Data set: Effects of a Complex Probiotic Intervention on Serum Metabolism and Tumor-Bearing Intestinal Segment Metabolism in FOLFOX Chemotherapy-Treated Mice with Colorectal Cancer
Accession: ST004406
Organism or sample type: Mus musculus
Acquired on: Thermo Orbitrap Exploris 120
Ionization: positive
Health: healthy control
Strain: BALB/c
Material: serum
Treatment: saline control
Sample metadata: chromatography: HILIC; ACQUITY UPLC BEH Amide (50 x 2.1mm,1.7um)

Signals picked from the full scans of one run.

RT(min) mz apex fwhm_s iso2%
1.07 126.066 8.3e4 8 -
1.07 354.337 5.6e4 4 -
1.08 199.001 4.9e5 29 -
1.08 293.029 1.1e5 4 -
1.08 157.975 1.0e5 15 -
1.08 142.035 1.0e5 19 -
1.08 311.074 8.9e4 3 -
1.08 175.985 7.9e4 10 -
1.08 541.450 5.9e4 8 -
1.08 293.042 5.8e4 3 -
1.09 165.051 2.3e5 25 -
1.09 174.185 1.9e5 5 -
1.09 289.091 5.8e4 3 -
1.10 512.468 3.8e5 12 -
1.10 249.028 3.3e5 6 -
1.10 375.037 1.6e5 3 -
1.10 482.324 1.1e5 32 -
1.10 215.064 1.0e5 16 -
1.10 175.955 8.4e4 3 -
1.10 233.050 7.6e4 3 -
1.10 845.593 6.1e4 3 -
1.10 205.061 6.0e4 3 -
1.11 136.062 5.1e5 7 -
1.11 409.199 2.4e5 5 -
1.11 113.046 1.5e5 29 -
1.11 331.205 1.3e5 7 -
1.11 829.620 1.2e5 7 -
1.11 530.324 1.1e5 6 -
1.11 160.080 1.1e5 13 -
1.11 253.141 9.9e4 7 -
1.11 300.144 9.4e4 3 -
1.11 120.056 5.1e4 5 -
1.12 129.066 1.6e6 25 -
1.12 324.059 9.0e5 3 -
1.12 308.085 4.6e5 3 -
1.12 140.118 4.1e5 33 -
1.12 243.098 4.0e5 6 -
1.12 127.098 3.9e5 15 -
1.12 162.066 3.6e5 20 -
1.12 416.301 2.9e5 3 -
1.12 554.324 2.3e5 9 -
1.12 165.066 2.2e5 6 -
1.12 231.088 2.1e5 21 -
1.12 510.356 1.9e5 12 -
1.12 204.086 1.7e5 6 -
1.12 337.142 1.6e5 29 -
1.12 351.134 1.3e5 5 -
1.12 213.077 1.1e5 22 -
1.12 213.149 1.1e5 4 -
1.12 837.677 8.5e4 10 -
1.12 276.196 7.7e4 5 -
1.12 478.293 6.8e4 5 -
1.12 75.093 6.0e4 9 -
1.13 113.035 9.2e5 2 -
1.13 267.059 3.3e5 3 -
1.13 510.452 1.8e5 11 -
1.13 339.134 1.5e5 14 -
1.13 169.061 1.5e5 26 -
1.13 266.010 9.9e4 3 -
1.13 831.635 9.5e4 7 -
1.13 231.077 9.1e4 11 -
1.13 364.142 6.8e4 9 -
1.14 286.103 2.7e6 5 -
1.14 363.217 7.5e5 7 -
1.14 112.051 5.1e5 5 -
1.14 220.108 4.5e5 34 -
1.14 79.230 3.3e5 2 -
1.14 96.922 3.1e5 7 -
1.14 85.028 2.4e5 32 -
1.14 150.076 1.7e5 9 -
1.14 89.035 1.5e5 9 -
1.14 114.893 1.5e5 11 -
1.14 454.293 1.4e5 6 -
1.14 801.685 1.2e5 9 -
1.14 98.919 9.2e4 3 -
1.14 186.944 8.9e4 3 -
1.14 115.087 7.3e4 17 -
1.15 257.113 9.8e5 5 -
1.15 79.008 5.5e5 3 -
1.15 203.081 5.3e5 54 -
1.15 79.452 4.9e5 3 -
1.15 343.263 3.7e5 8 -
1.15 335.222 3.1e5 11 -
1.15 290.002 2.5e5 17 -
1.15 132.066 1.8e5 27 -
1.15 288.005 1.8e5 11 -
1.15 98.071 1.6e5 41 -
1.15 210.134 1.5e5 4 -
1.15 305.976 1.4e5 5 -
1.15 262.103 1.3e5 3 -
1.15 741.985 9.1e4 4 -
1.15 303.979 8.9e4 3 -
1.17 245.077 1.2e6 4 -
1.17 739.101 4.8e5 12 -
1.17 716.024 4.6e5 21 -
1.17 714.029 2.7e5 22 -
1.17 156.984 2.0e5 9 -
1.17 291.999 1.8e5 15 -
1.17 197.973 1.7e5 13 -
1.17 183.996 1.5e5 19 -
1.17 452.395 1.2e5 25 -
1.17 361.274 1.2e5 5 -
1.17 571.461 9.0e4 25 -
1.18 733.996 1.3e6 15 -
1.18 731.999 1.1e6 15 -
1.18 718.021 5.6e5 21 -
1.18 358.979 4.9e5 13 -
1.18 743.096 4.6e5 12 -
1.18 360.977 4.1e5 13 -
1.18 343.005 3.9e5 20 -
1.18 563.523 2.1e5 9 -
1.18 368.078 1.9e5 11 -
1.18 91.966 1.9e5 10 -
1.18 313.078 1.3e5 11 -
1.18 207.071 1.2e5 9 -
1.18 205.075 1.1e5 9 -
1.18 277.216 9.2e4 3 -
1.19 735.993 9.9e5 17 -
1.19 737.990 7.0e5 15 -
1.19 737.104 2.9e5 13 -
1.19 722.016 2.6e5 22 -
1.19 356.982 2.6e5 15 -
1.19 366.081 2.3e5 10 -
1.19 562.524 2.3e5 10 -
1.19 105.090 1.8e5 13 -
1.19 723.531 1.7e5 8 -
1.19 728.005 1.7e5 9 -
1.19 725.529 1.7e5 5 -
1.19 561.526 1.5e5 10 -
1.19 747.091 1.2e5 3 -
1.19 740.087 9.8e4 5 -
1.19 170.096 8.8e4 19 -
1.20 730.002 5.6e5 13 -
1.20 199.970 1.8e5 11 -
1.20 364.084 1.1e5 11 -
1.20 284.047 1.1e5 3 -
1.20 179.064 1.0e5 18 -
1.20 779.607 9.9e4 9 -
1.21 393.050 2.0e6 23 -
1.21 871.078 1.3e6 15 -
1.21 660.063 1.1e6 21 -
1.21 745.093 2.7e5 12 -
1.21 827.061 2.5e5 13 -
1.21 553.559 2.4e5 7 -
1.21 985.071 2.4e5 9 -
1.21 443.057 2.3e5 12 -
1.21 724.529 2.1e5 13 -
1.21 364.551 2.0e5 17 -
1.21 711.005 2.0e5 12 -
1.21 551.561 1.9e5 14 -
1.21 286.044 1.8e5 21 -
1.21 558.050 1.8e5 15 -
1.21 714.998 1.7e5 13 -
1.21 97.028 1.7e5 7 -
1.21 1086.085 1.5e5 19 -
1.21 996.415 1.1e5 5 -
1.21 71.037 1.0e5 7 -
1.22 448.051 2.9e6 21 -
1.22 552.060 2.7e6 15 -
1.22 553.058 2.5e6 15 -
1.22 499.057 2.4e6 22 -
1.22 873.075 2.2e6 14 -
1.22 874.073 2.1e6 18 68
1.22 247.092 2.0e6 5 -
1.22 551.061 1.8e6 13 -
1.22 1188.099 1.6e6 19 -
1.22 115.050 1.5e6 5 -
1.22 442.059 1.4e6 19 -
1.22 555.055 1.3e6 17 23
1.22 289.041 1.2e6 21 -
1.22 607.060 1.2e6 18 -
1.22 550.062 1.2e6 15 -
1.22 823.067 1.0e6 19 -
1.22 389.056 8.4e5 21 -
1.22 877.069 8.4e5 15 36
1.22 1113.587 7.9e5 19 -
1.22 445.054 7.5e5 14 -
1.22 339.047 7.3e5 18 -
1.22 870.079 6.9e5 19 -
1.22 495.062 6.7e5 19 -
1.22 230.046 5.9e5 15 -
1.22 979.081 5.5e5 18 -
1.22 741.099 5.4e5 14 -
1.22 1116.583 4.9e5 15 47
1.22 604.064 4.9e5 13 -
1.22 978.084 4.7e5 17 -
1.22 1035.080 4.6e5 19 -
1.22 341.044 4.4e5 15 -
1.22 417.555 3.7e5 14 -
1.22 1034.082 3.6e5 19 -
1.22 420.550 3.5e5 14 -
1.22 713.567 3.4e5 10 -
1.22 1031.086 3.2e5 11 -
1.22 739.987 2.9e5 14 -
1.22 311.548 2.8e5 12 -
1.22 1110.591 2.5e5 15 -
1.22 365.550 2.4e5 7 -
1.22 714.981 2.3e5 15 -
1.22 884.538 2.2e5 7 -
1.22 312.547 2.2e5 14 -
1.22 925.078 2.1e5 11 -
1.22 196.067 2.0e5 14 -
1.22 472.555 2.0e5 17 -
1.22 997.747 1.9e5 16 -
1.22 473.553 1.9e5 12 -
1.22 421.549 1.8e5 15 -
1.22 366.548 1.8e5 19 -
1.22 132.677 1.8e5 19 -
1.22 1109.591 1.7e5 17 -
1.22 882.544 1.7e5 11 -
1.22 564.522 1.6e5 9 -
1.22 722.533 1.5e5 11 -
1.22 399.162 1.5e5 3 -
1.22 976.086 1.5e5 12 -
1.22 288.041 1.4e5 14 -
1.22 310.550 1.4e5 17 -
1.22 724.013 1.3e5 23 -
1.22 88.022 1.1e5 29 -
1.22 394.048 1.1e5 17 -
1.22 566.075 9.2e4 5 -
1.23 716.062 2.7e6 15 -
1.23 181.037 2.5e6 13 -
1.23 79.230 1.9e6 19 -
1.23 497.059 1.8e6 22 -
1.23 872.076 1.8e6 19 -
1.23 501.054 1.7e6 21 48
1.23 79.452 1.5e6 19 -
1.23 344.041 1.4e6 16 -
1.23 658.066 1.1e6 21 -
1.23 395.047 1.1e6 21 -
1.23 605.062 1.1e6 19 -
1.23 1193.093 8.9e5 18 -
1.23 79.674 8.3e5 19 -
1.23 78.786 8.3e5 19 -
1.23 662.060 8.3e5 25 -
1.23 981.078 6.6e5 16 66
1.23 1112.588 6.2e5 19 -
1.23 447.051 5.4e5 15 -
1.23 815.079 4.7e5 19 -
1.23 337.050 4.1e5 18 -
1.23 1111.591 3.9e5 19 -
1.23 229.082 3.5e5 5 -
1.23 977.085 3.5e5 8 -
1.23 869.080 3.2e5 9 -
1.23 79.896 3.1e5 21 -
1.23 211.071 2.5e5 5 -
1.23 883.540 2.1e5 12 -
1.23 1038.075 2.0e5 11 -
1.23 416.556 2.0e5 11 -
1.23 496.421 1.9e5 41 -
1.23 362.974 1.8e5 15 -
1.23 194.070 1.8e5 19 -
1.23 78.564 1.7e5 17 -
1.23 868.082 1.7e5 17 -
1.23 909.408 1.7e5 19 -
1.23 178.040 1.6e5 14 -
1.23 1117.079 1.6e5 18 -
1.23 877.562 1.5e5 10 -
1.23 347.000 1.5e5 25 -
1.23 313.545 1.4e5 13 -
1.23 978.750 1.4e5 5 -
1.23 269.074 1.3e5 4 -
1.23 813.082 1.1e5 13 -
1.24 721.055 2.3e6 20 -
1.24 391.053 2.0e6 23 -
1.24 554.057 2.0e6 19 -
1.24 79.008 1.7e6 19 -
1.24 819.073 1.5e6 19 101
1.24 450.048 1.2e6 18 -
1.24 817.076 1.1e6 18 -
1.24 232.043 7.3e5 16 -
1.24 656.069 6.3e5 19 -
1.24 609.056 6.1e5 23 44
1.24 603.065 5.4e5 21 -
1.24 825.064 5.3e5 19 -
1.24 418.553 4.5e5 16 -
1.24 1186.103 4.4e5 21 -
1.24 1032.084 3.6e5 14 -
1.24 345.002 3.5e5 22 -
1.24 874.574 3.0e5 15 95
1.24 183.035 2.9e5 15 -
1.24 341.009 2.4e5 14 -
1.24 715.146 2.2e5 18 -
1.24 181.999 1.9e5 23 -
1.24 1115.083 1.8e5 30 -
1.24 715.129 1.8e5 17 -
1.24 141.067 1.7e5 13 -
1.24 601.069 1.7e5 13 -
1.24 180.037 1.6e5 9 -
1.24 1029.090 1.5e5 8 -
1.24 981.578 1.4e5 6 -
1.24 438.379 1.3e5 48 -
1.24 710.570 1.3e5 15 -
1.25 115.063 1.5e6 6 -
1.25 1115.584 6.2e5 20 -
1.25 419.552 4.1e5 15 -
1.25 608.058 3.9e5 20 -
1.25 136.048 3.5e5 6 -
1.25 549.065 3.0e5 16 -
1.25 873.575 3.0e5 18 -
1.25 711.569 2.3e5 10 -
1.25 88.064 2.1e5 11 -
1.25 291.038 2.1e5 21 -
1.25 548.066 1.6e5 13 -
1.25 143.064 1.6e5 9 -
1.25 715.561 1.5e5 5 -
1.25 550.562 1.4e5 6 -
1.25 470.558 1.4e5 9 -
1.25 926.078 1.4e5 15 -
1.25 152.022 1.3e5 5 -
1.25 1193.589 1.2e5 4 -
1.25 456.404 1.1e5 9 -
1.25 1196.581 1.0e5 7 -
1.25 169.061 9.9e4 7 -
1.27 980.080 7.2e5 18 -
1.27 1033.082 4.2e5 19 -
1.27 1199.086 4.0e5 20 -
1.27 268.104 3.5e5 6 -
1.27 397.044 3.4e5 23 -
1.27 552.560 2.5e5 13 -
1.27 871.577 2.1e5 16 -
1.27 346.038 2.0e5 15 -
1.27 666.055 1.9e5 14 -
1.27 1039.074 1.7e5 7 -
1.27 343.041 1.7e5 11 -
1.27 554.557 1.6e5 17 -
1.27 132.899 1.5e5 29 -
1.27 979.414 1.5e5 10 -
1.27 880.065 1.3e5 27 -
1.27 474.552 1.1e5 11 -
1.27 627.534 9.6e4 7 -
1.27 132.233 9.6e4 19 -
1.27 80.118 9.1e4 14 -
1.28 181.053 5.4e5 7 -
1.28 720.019 4.4e5 22 -
1.28 234.040 3.4e5 19 -
1.28 712.568 3.0e5 15 -
1.28 1037.077 2.7e5 19 -
1.28 927.076 1.8e5 29 -
1.28 132.455 1.6e5 19 -
1.28 173.085 1.4e5 59 -
1.28 870.578 1.4e5 7 -
1.28 819.738 1.3e5 17 -
1.28 709.153 1.1e5 11 -
1.28 907.412 9.5e4 6 -
1.28 672.526 9.0e4 11 -
1.28 97.120 8.5e4 6 -
1.29 713.132 2.6e5 15 -
1.29 713.148 2.6e5 18 -
1.29 980.744 2.3e5 12 -
1.29 685.204 2.2e5 60 -
1.29 997.083 1.7e5 20 -
1.29 716.556 1.5e5 17 -
1.29 139.123 1.1e5 5 -
1.29 813.615 9.7e4 5 -
1.30 984.074 3.7e5 13 -
1.30 259.092 3.3e5 5 -
1.30 392.051 2.1e5 14 -
1.30 981.411 1.6e5 25 -
1.30 722.053 1.3e5 11 -
1.31 112.050 4.9e5 8 -
1.31 258.108 3.3e5 6 -
1.31 929.073 1.5e5 23 -
1.31 730.734 1.4e5 5 -
1.31 223.071 1.3e5 4 -
1.31 982.575 1.1e5 11 -
1.31 1090.079 9.6e4 12 -
1.31 189.066 9.3e4 15 -
1.32 872.575 2.6e5 18 -
1.32 778.594 1.5e5 27 -
1.32 982.741 1.2e5 12 -
1.32 818.407 8.1e4 5 -
1.33 263.102 5.5e5 3 -
1.33 454.389 2.4e5 11 -
1.34 471.556 1.8e5 23 -
1.34 500.054 1.1e5 11 -
1.34 953.579 1.1e5 6 -
1.34 1069.083 1.0e5 7 -
1.34 725.048 9.0e4 10 -
1.34 284.047 8.7e4 12 -
1.34 147.055 7.3e4 6 -
1.35 450.358 1.8e5 16 -
1.35 820.405 1.6e5 11 -
1.35 143.081 1.5e5 5 -
1.35 1086.752 1.4e5 17 -
1.35 1070.415 1.4e5 19 -
1.35 1087.418 1.4e5 19 -
1.35 179.064 9.1e4 7 -
1.35 317.211 8.0e4 8 -
1.36 1001.076 9.9e4 10 -
1.38 244.191 4.1e5 3 -
1.38 142.086 9.5e4 9 -
1.38 186.944 9.4e4 11 -
1.38 304.108 6.9e4 5 -
1.39 1119.576 9.7e4 8 -
1.39 158.045 8.2e4 3 -
1.39 170.970 8.0e4 10 -
1.40 449.048 2.2e5 15 -
1.40 978.748 9.5e4 9 -
1.41 448.342 2.0e6 12 -
